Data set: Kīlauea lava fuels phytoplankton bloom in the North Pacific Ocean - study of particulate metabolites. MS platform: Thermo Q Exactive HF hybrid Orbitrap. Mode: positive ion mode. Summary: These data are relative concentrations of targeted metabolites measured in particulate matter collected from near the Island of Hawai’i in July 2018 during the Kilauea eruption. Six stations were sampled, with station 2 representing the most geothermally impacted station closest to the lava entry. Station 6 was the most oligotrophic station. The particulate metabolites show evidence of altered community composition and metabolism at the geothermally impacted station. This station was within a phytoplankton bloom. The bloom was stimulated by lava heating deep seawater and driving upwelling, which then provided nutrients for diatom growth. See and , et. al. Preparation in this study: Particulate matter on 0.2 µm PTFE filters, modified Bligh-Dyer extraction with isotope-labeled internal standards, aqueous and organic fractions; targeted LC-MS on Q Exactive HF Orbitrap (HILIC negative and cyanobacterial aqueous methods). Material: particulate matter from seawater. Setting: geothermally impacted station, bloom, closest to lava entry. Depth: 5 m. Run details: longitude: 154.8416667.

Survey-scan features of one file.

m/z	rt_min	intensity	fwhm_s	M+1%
119.0857	9.60	1.2e5	4	-
514.3012	9.60	1.0e5	3	-
281.1383	9.60	7.8e4	3	-
247.5961	9.60	4.6e4	2	-
94.5463	9.60	1.8e5	8	-
345.2271	9.60	1.1e5	2	-
211.9875	9.60	1.0e5	109	-
437.1935	9.60	1.0e5	3	-
297.2424	9.60	9.5e4	4	-
327.2167	9.60	4.4e4	2	-
169.0087	9.61	5.7e4	5	-
199.9879	9.61	8.2e5	5	-
222.5825	9.61	6.8e4	6	-
160.0304	9.63	4.3e4	34	-
258.2791	9.64	1.6e5	4	16
233.1536	9.64	5.8e4	3	-
251.1641	9.64	4.2e5	3	17
95.0496	9.64	1.8e5	8	-
174.0335	9.64	7.3e4	311	-
340.8153	9.65	6.2e4	74	-
226.0120	9.65	5.3e4	16	-
114.0174	9.65	4.2e4	12	-
90.0087	9.65	4.1e4	3	-
102.0917	9.65	8.1e4	17	-
222.5834	9.65	5.5e4	4	-
299.2005	9.65	5.0e4	4	-
352.2480	9.65	4.7e4	5	-
227.1121	9.65	4.5e4	3	-
112.5198	9.65	4.2e4	2	-
102.0422	9.66	6.8e4	6	-
317.2112	9.66	6.2e4	8	-
111.5380	9.66	4.0e4	8	-
180.0218	9.67	8.0e4	21	-
131.0349	9.67	5.9e4	3	-
199.9879	9.68	7.9e5	3	-
244.2635	9.68	9.7e4	3	-
198.0171	9.69	7.4e4	55	-
293.2110	9.69	3.7e5	3	19
194.0214	9.69	1.1e5	100	-
156.9906	9.70	4.0e5	39	-
